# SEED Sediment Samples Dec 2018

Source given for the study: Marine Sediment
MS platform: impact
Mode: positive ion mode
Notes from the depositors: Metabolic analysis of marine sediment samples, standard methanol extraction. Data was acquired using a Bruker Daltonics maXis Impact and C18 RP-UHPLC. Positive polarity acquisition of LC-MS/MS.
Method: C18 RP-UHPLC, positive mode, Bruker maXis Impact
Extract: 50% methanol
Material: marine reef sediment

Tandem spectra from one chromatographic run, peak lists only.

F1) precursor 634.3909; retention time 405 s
peak_list = {81.0711: 1, 89.0610: 1, 95.0858: 1, 123.1162: 1, 133.0883: 1, 158.9625: 1, 177.1119: 1, 245.2270: 1, 264.9304: 1, 307.2650: 8, 308.2658: 3, 309.2759: 1, 567.3610: 1, 568.3516: 4, 568.8524: 2, 569.3644: 1, 577.3321: 1, 631.3890: 2, 631.8762: 1, 632.3726: 2, 632.8632: 1, 634.3890: 100}

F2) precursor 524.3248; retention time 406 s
peak_list = {89.0585: 1, 95.0865: 3, 105.0714: 1, 133.0862: 2, 177.1133: 1, 184.0688: 1, 245.2297: 1, 262.9213: 1, 307.2625: 10, 308.2628: 2, 521.3199: 2, 521.8229: 1, 522.3203: 2, 522.8092: 1, 524.3231: 100}

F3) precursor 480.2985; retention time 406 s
peak_list = {89.0589: 7, 133.0942: 8, 196.0872: 7, 307.2630: 25, 308.2640: 6, 436.2060: 6, 460.2781: 6, 478.2820: 7, 480.2968: 100}

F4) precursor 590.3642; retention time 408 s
peak_list = {89.0597: 1, 95.0869: 1, 133.0882: 1, 177.1156: 1, 307.2644: 6, 308.2657: 2, 453.3171: 1, 524.3299: 1, 524.8324: 1, 573.3692: 1, 586.3979: 2, 587.4029: 24, 588.4111: 4, 588.8333: 1, 590.3632: 100}

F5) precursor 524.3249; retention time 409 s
peak_list = {89.0609: 4, 109.0990: 3, 194.9342: 3, 252.8927: 2, 307.2623: 8, 500.9609: 2, 521.8154: 2, 524.3239: 100}

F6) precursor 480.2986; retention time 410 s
peak_list = {414.2545: 6, 480.2980: 100}

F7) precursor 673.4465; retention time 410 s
peak_list = {128.9532: 1, 133.0856: 1, 200.9522: 1, 227.2006: 6, 228.2028: 1, 307.2609: 1, 607.3647: 1, 670.4131: 1, 670.7125: 1, 673.4483: 100}

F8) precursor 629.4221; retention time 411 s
peak_list = {89.0602: 4, 133.0867: 15, 177.1137: 5, 227.2005: 100, 228.2031: 17, 563.3354: 11, 563.8467: 6, 626.3639: 5, 627.4083: 7}

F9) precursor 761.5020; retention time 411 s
peak_list = {140.0681: 1, 216.9223: 1, 226.9549: 1, 352.9040: 1, 585.3477: 1, 695.4121: 2, 758.4471: 2, 759.4495: 1, 761.5024: 100}

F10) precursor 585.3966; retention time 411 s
peak_list = {133.0865: 9, 227.2009: 100, 228.2042: 17}

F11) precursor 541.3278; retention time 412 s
peak_list = {89.0602: 1, 133.0872: 1, 227.2007: 14, 228.2049: 2, 541.3268: 100}

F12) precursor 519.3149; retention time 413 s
peak_list = {89.0600: 1, 133.0855: 1, 227.2006: 15, 228.2038: 2, 519.3138: 100}

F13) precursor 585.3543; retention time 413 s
peak_list = {128.9534: 1, 227.2012: 9, 228.2045: 1, 475.2879: 2, 475.7867: 1, 476.2864: 1, 485.2529: 1, 497.3016: 3, 497.8054: 2, 498.3088: 1, 505.2938: 1, 519.3141: 18, 519.7334: 1, 519.8165: 12, 520.3185: 2, 520.8096: 1, 527.2942: 1, 541.3231: 1, 585.3524: 100}

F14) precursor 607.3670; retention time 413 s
peak_list = {158.9621: 3, 200.9526: 3, 227.2012: 17, 228.2017: 3, 277.0958: 3, 453.7716: 4, 475.2874: 13, 475.7850: 6, 497.3026: 17, 497.8008: 10, 498.3086: 8, 519.3133: 7, 519.8179: 4, 541.3285: 32, 541.8311: 16, 542.3341: 5, 605.4278: 3, 607.3654: 100}

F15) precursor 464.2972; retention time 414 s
peak_list = {89.0606: 3, 95.0854: 2, 133.0857: 3, 227.2009: 100, 228.2039: 16, 333.1876: 4, 377.2136: 3, 431.2615: 4}

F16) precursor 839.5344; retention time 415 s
peak_list = {227.2009: 1, 839.5346: 100}

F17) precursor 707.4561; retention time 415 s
peak_list = {707.4568: 100, 707.8120: 2, 707.9045: 1}

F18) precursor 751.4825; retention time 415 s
peak_list = {751.4828: 100, 751.8495: 1, 751.9434: 1}

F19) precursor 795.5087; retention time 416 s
peak_list = {227.2010: 1, 795.5083: 100}

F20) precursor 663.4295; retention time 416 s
peak_list = {663.4307: 100, 663.7738: 2, 663.8643: 1}

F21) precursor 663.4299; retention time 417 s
peak_list = {463.2526: 1, 663.4306: 100}

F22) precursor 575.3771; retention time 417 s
peak_list = {375.2002: 1, 575.3785: 100}

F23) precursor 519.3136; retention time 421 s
peak_list = {128.9541: 3, 133.0842: 5, 227.2001: 4, 517.3383: 11, 519.3132: 100}

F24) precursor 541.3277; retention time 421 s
peak_list = {90.9782: 6, 200.9521: 16, 227.1993: 13, 345.2379: 6, 475.7962: 6, 541.3261: 100}

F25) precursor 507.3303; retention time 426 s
peak_list = {227.1972: 10, 507.3301: 100}

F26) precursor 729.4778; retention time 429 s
peak_list = {227.2004: 4, 330.9115: 3, 727.4461: 4, 727.9338: 2, 729.4774: 100}

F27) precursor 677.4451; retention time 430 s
peak_list = {200.9522: 17, 307.2658: 8, 336.9285: 5, 409.1757: 4, 674.3947: 3, 675.4111: 7, 677.4481: 100}

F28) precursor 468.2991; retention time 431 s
peak_list = {128.9493: 3, 140.0663: 6, 194.9341: 5, 468.2997: 100}

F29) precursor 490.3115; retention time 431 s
peak_list = {218.9240: 5, 226.9532: 6, 303.2330: 5, 487.3243: 26, 488.3337: 9, 490.3117: 100}

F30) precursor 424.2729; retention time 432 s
peak_list = {90.9808: 10, 324.3304: 17, 424.2729: 100}

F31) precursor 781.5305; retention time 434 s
peak_list = {226.9501: 1, 276.2295: 6, 277.2325: 2, 303.2323: 3, 304.2329: 1, 749.9510: 1, 778.4481: 1, 779.4519: 1, 781.5283: 100}

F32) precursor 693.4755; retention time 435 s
peak_list = {216.9212: 1, 437.1965: 1, 438.1942: 1, 668.0665: 1, 693.4760: 100}

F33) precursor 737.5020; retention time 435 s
peak_list = {109.1040: 3, 200.9520: 3, 216.9232: 4, 303.2331: 6, 307.2643: 4, 694.4041: 6, 699.9127: 3, 712.4211: 3, 715.4503: 3, 735.0837: 3, 737.5040: 100}

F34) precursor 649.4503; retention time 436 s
peak_list = {89.0615: 1, 90.9764: 1, 199.1339: 1, 200.9523: 1, 303.2352: 1, 612.3764: 2, 612.8792: 1, 624.3789: 1, 646.3690: 1, 647.8830: 1, 649.4514: 100}

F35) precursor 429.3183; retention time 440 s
peak_list = {90.9765: 5, 158.9639: 5, 311.2946: 28, 312.2969: 8, 429.3204: 100}

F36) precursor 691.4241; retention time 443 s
peak_list = {133.0861: 2, 200.9523: 3, 216.9237: 2, 226.9520: 6, 288.9268: 2, 307.2601: 2, 445.2179: 2, 669.3922: 2, 669.7290: 3, 670.0675: 2, 689.4433: 25, 691.4227: 100}

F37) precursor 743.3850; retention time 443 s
peak_list = {128.9514: 2, 200.9544: 5, 216.9212: 2, 218.9167: 2, 264.9310: 2, 307.2665: 2, 719.7572: 2, 741.4586: 2, 743.3866: 100}

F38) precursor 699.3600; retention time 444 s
peak_list = {89.0597: 1, 158.9614: 1, 226.9505: 3, 307.2602: 2, 360.8547: 1, 655.0546: 1, 655.3969: 2, 663.3992: 1, 677.0721: 1, 696.4398: 1, 697.4371: 3, 699.3609: 100}

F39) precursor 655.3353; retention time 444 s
peak_list = {133.0850: 1, 200.9500: 1, 218.9212: 1, 227.2014: 1, 611.0320: 1, 653.3994: 1, 655.3343: 100}

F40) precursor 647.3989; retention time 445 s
peak_list = {87.0465: 2, 89.0580: 3, 147.0500: 3, 307.2614: 3, 625.3715: 10, 625.7025: 9, 626.0378: 10, 644.0081: 3, 644.3958: 3, 645.4211: 9, 647.3990: 100}

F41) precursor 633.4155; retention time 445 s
peak_list = {103.0220: 8, 133.0868: 7, 147.0466: 12, 158.9623: 10, 226.9514: 11, 307.2621: 10, 309.2870: 6, 610.6909: 23, 611.0319: 30, 611.3572: 6, 611.6957: 10, 629.8991: 6, 630.4163: 17, 631.0423: 5, 631.3719: 4, 631.4293: 8, 633.4177: 100}

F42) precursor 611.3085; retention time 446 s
peak_list = {132.9883: 1, 200.9517: 3, 226.9495: 1, 307.2694: 1, 336.9278: 1, 567.3361: 1, 607.8959: 1, 608.3765: 1, 609.3585: 1, 611.3079: 100}

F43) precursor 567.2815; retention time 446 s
peak_list = {226.9499: 1, 227.1992: 1, 565.3519: 1, 567.2810: 100}

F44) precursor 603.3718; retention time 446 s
peak_list = {137.1322: 2, 216.9211: 3, 307.2654: 4, 309.2768: 2, 581.3426: 6, 581.6799: 5, 582.0147: 4, 599.8839: 2, 600.3662: 2, 601.3807: 3, 603.3707: 100}

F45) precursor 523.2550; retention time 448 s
peak_list = {200.9525: 2, 227.1994: 7, 255.2269: 3, 521.3228: 2, 523.2545: 100}

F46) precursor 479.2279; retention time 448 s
peak_list = {216.9155: 1, 479.2289: 100}

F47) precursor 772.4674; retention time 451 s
peak_list = {128.9531: 1, 133.0852: 1, 158.9669: 1, 177.1125: 1, 226.9504: 2, 307.2638: 5, 308.2668: 2, 525.2875: 1, 669.3716: 1, 706.4291: 2, 706.9346: 2, 707.4277: 1, 728.9155: 1, 736.9475: 1, 753.4434: 1, 769.1347: 1, 769.4475: 1, 769.9752: 1, 772.4680: 100}

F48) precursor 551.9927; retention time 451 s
peak_list = {519.3309: 26, 519.8301: 16, 550.3253: 8, 551.9933: 100}

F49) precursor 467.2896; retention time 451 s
peak_list = {227.2021: 20, 262.1197: 14, 467.2889: 100}

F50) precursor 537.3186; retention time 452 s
peak_list = {90.9766: 12, 121.1022: 15, 128.9562: 15, 200.9526: 39, 216.9225: 13, 262.9203: 12, 354.0756: 13, 504.7976: 13, 535.3257: 15, 537.3210: 100}

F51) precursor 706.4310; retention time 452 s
peak_list = {89.0592: 1, 133.0878: 1, 158.9661: 1, 177.1126: 1, 226.9525: 2, 245.2292: 1, 307.2639: 7, 308.2668: 2, 640.8962: 1, 644.0149: 1, 670.4059: 2, 670.9202: 1, 681.4030: 1, 684.0756: 1, 703.4571: 1, 704.7640: 1, 706.4283: 100}

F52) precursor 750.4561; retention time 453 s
peak_list = {89.0583: 1, 90.9782: 1, 133.0848: 2, 134.0898: 1, 158.9658: 1, 200.9547: 1, 216.9235: 1, 226.9534: 1, 307.2635: 3, 309.2751: 1, 507.2763: 1, 537.2953: 1, 684.4128: 3, 684.9182: 2, 685.4207: 1, 714.4333: 1, 724.7735: 1, 747.9412: 1, 748.4437: 1, 750.4538: 100}

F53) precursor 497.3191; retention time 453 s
peak_list = {158.9645: 10, 226.9527: 5, 236.9246: 4, 497.3187: 100}

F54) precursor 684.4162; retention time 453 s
peak_list = {133.0865: 2, 200.9513: 1, 216.9247: 2, 226.9485: 2, 307.2617: 5, 308.2656: 1, 309.2784: 2, 507.2729: 2, 581.3629: 1, 640.3769: 1, 640.7092: 1, 648.3853: 1, 648.8979: 1, 665.7174: 1, 684.4153: 100}

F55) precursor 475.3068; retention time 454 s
peak_list = {64.9800: 3, 80.9482: 3, 90.9764: 3, 104.0786: 2, 200.9499: 3, 475.3055: 100}

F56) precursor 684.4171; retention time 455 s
peak_list = {177.1092: 3, 216.9214: 2, 226.9520: 3, 255.2317: 24, 256.2339: 2, 283.2684: 2, 307.2630: 5, 507.2724: 2, 618.3770: 3, 648.3876: 2, 665.7293: 2, 680.7380: 1, 681.4096: 3, 681.8958: 2, 682.7417: 2, 684.4154: 100}

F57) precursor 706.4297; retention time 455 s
peak_list = {226.9499: 8, 307.2619: 10, 321.2399: 3, 437.1767: 4, 640.4045: 6, 640.8909: 3, 665.3894: 2, 670.3956: 2, 703.4619: 3, 703.6790: 2, 704.4350: 3, 706.4291: 100}

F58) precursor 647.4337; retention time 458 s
peak_list = {80.9490: 4, 133.0885: 3, 602.6898: 3, 603.0295: 4, 644.4451: 5, 645.4009: 15, 645.8983: 14, 647.4340: 100}

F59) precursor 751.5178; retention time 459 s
peak_list = {750.4545: 5, 750.9592: 4, 751.5176: 100, 751.9631: 1}

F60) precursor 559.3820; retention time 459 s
peak_list = {90.9768: 2, 128.9577: 1, 158.9642: 1, 216.9237: 1, 226.9523: 3, 283.2614: 1, 311.2942: 1, 556.3864: 10, 557.3975: 1, 559.3821: 100}

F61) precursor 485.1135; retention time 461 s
peak_list = {158.9652: 4, 485.1138: 100}

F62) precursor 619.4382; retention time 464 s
peak_list = {289.9447: 1, 291.9391: 1, 331.9535: 1, 351.9602: 1, 353.9571: 1, 393.9729: 2, 413.9762: 2, 415.9722: 2, 455.9866: 2, 457.9818: 1, 475.9964: 3, 477.9884: 4, 540.0067: 13, 541.0087: 1, 558.0156: 3, 619.4396: 100}

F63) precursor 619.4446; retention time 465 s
peak_list = {269.9405: 1, 289.9465: 1, 331.9578: 2, 333.9528: 1, 351.9612: 1, 373.9680: 1, 391.9803: 1, 393.9749: 3, 395.9696: 1, 413.9821: 2, 415.9746: 3, 455.9915: 3, 457.9903: 1, 475.9983: 4, 477.9936: 6, 540.0117: 15, 541.0131: 1, 558.0210: 5, 596.6956: 1, 597.0299: 1, 597.3586: 1, 619.4451: 100}
